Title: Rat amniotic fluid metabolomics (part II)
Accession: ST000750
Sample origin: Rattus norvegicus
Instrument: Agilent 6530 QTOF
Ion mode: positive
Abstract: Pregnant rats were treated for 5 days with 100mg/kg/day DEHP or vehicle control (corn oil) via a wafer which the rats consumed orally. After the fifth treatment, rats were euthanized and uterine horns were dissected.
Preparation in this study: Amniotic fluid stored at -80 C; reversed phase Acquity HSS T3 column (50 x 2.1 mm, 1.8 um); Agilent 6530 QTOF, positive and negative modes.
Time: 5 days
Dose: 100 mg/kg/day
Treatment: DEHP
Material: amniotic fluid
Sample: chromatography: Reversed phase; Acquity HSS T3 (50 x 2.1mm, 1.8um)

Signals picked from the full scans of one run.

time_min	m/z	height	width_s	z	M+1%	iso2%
22.91	649.477	2.7e3	3	-	-	-
22.91	507.364	2.4e3	6	-	-	-
22.91	692.496	2.2e3	3	-	-	-
22.91	223.598	2.0e3	4	-	-	-
22.91	342.193	1.9e3	3	-	-	-
22.92	559.416	8.4e3	3	1	37	-
22.92	174.632	8.3e3	5	2	27	-
22.92	317.248	5.6e3	2	-	-	-
22.92	161.609	3.7e3	3	-	-	-
22.92	195.145	3.3e3	3	-	-	-
22.92	210.598	3.1e3	3	-	-	-
22.92	237.120	2.2e3	4	-	-	-
22.92	517.378	2.2e3	6	-	-	-
22.92	443.265	2.0e3	4	-	-	-
22.92	370.351	1.8e3	4	-	-	-
22.93	199.136	3.9e3	3	-	-	-
22.93	178.105	3.1e3	3	-	-	-
22.93	485.372	2.8e3	3	-	-	-
22.93	214.638	2.0e3	3	-	-	-
22.94	349.272	9.4e3	6	-	-	-
22.94	293.246	6.5e3	3	-	-	-
22.94	166.099	4.3e3	4	-	-	-
22.94	653.479	3.4e3	3	-	-	-
22.94	355.237	3.3e3	3	-	-	-
22.94	453.328	3.0e3	13	-	-	-
22.94	413.244	2.1e3	5	-	-	-
22.94	592.484	1.9e3	4	-	-	-
22.95	127.965	7.1e3	2	-	-	-
22.95	359.263	3.5e3	3	-	-	-
22.95	393.219	3.1e3	4	-	-	-
22.95	412.237	2.4e3	6	-	-	-
22.95	565.409	2.2e3	4	-	-	-
22.95	641.475	1.8e3	5	-	-	-
22.96	421.312	2.6e3	4	-	-	-
22.96	157.083	2.1e3	9	-	-	-
22.96	169.106	2.0e3	5	-	-	-
22.96	511.357	1.8e3	4	-	-	-
22.97	711.549	5.9e3	9	1	55	28
22.97	144.978	5.5e3	32	-	-	-
22.97	465.371	4.6e3	11	-	-	-
22.97	466.369	2.0e3	7	-	-	-
22.97	497.386	1.8e3	4	-	-	-
22.98	193.126	7.5e3	12	-	-	-
22.98	234.152	2.7e3	8	-	-	-
22.98	407.307	2.1e3	3	-	-	-
22.98	161.973	2.0e3	8	-	-	-
22.98	379.285	6.6e3	7	-	-	-
22.98	167.063	5.1e3	4	-	-	-
22.98	146.959	2.9e3	9	-	-	-
22.98	64.016	2.9e3	11	-	-	-
22.98	103.963	2.2e3	20	-	-	-
22.98	698.585	2.1e3	15	-	-	-
22.98	457.327	1.9e3	10	-	-	-
22.98	190.980	1.9e3	11	-	-	-
22.98	286.251	1.9e3	3	-	-	-
22.99	175.622	4.0e3	6	2	38	-
22.99	441.345	3.3e3	3	-	-	-
22.99	323.238	2.4e3	4	-	-	-
22.99	335.258	2.3e3	4	-	-	-
22.99	672.438	2.1e3	3	-	-	-
22.99	203.053	2.0e3	8	-	-	-
23.00	127.957	6.5e3	6	-	-	-
23.00	351.257	4.3e3	7	-	-	-
23.00	650.425	3.5e3	3	2	80	-
23.00	423.297	3.2e3	3	-	-	-
23.00	133.968	1.9e3	4	-	-	-
23.01	584.382	8.0e3	3	2	60	-
23.01	336.325	7.4e3	3	-	-	-
23.01	606.397	6.3e3	3	2	70	-
23.01	182.975	5.0e3	79	-	-	-
23.01	628.411	4.2e3	4	2	77	-
23.01	187.640	2.7e3	4	-	-	-
23.01	155.127	2.1e3	29	-	-	-
23.01	168.015	2.0e3	5	-	-	-
23.01	615.863	1.9e3	3	-	-	-
23.02	540.357	1.0e4	3	2	64	-
23.02	562.369	9.2e3	3	2	64	-
23.02	347.229	8.5e3	3	-	-	-
23.02	174.117	3.5e3	3	-	-	-
23.02	593.355	3.2e3	4	-	-	-
23.02	200.135	1.9e3	14	-	-	-
23.02	191.021	1.9e3	35	-	-	-
23.03	174.619	1.0e4	2	2	29	-
23.03	154.104	7.5e3	5	2	24	-
23.03	549.332	4.0e3	3	-	-	-
23.03	571.342	3.7e3	3	2	54	-
23.03	220.648	3.6e3	19	-	-	-
23.03	100.961	2.5e3	18	-	-	-
23.03	507.346	2.0e3	3	-	-	-
23.03	474.318	8.4e3	3	2	54	-
23.03	527.315	3.8e3	3	2	55	-
23.03	483.296	3.4e3	2	-	-	-
23.03	505.305	3.3e3	3	-	-	-
23.03	307.254	2.0e3	3	-	-	-
23.04	452.305	6.1e3	3	2	51	-
23.04	430.293	4.6e3	2	2	52	-
23.04	463.352	3.3e3	4	-	-	-
23.04	881.618	2.5e3	3	-	-	-
23.04	408.280	2.3e3	3	-	-	-
23.05	793.564	2.8e3	2	1	52	-
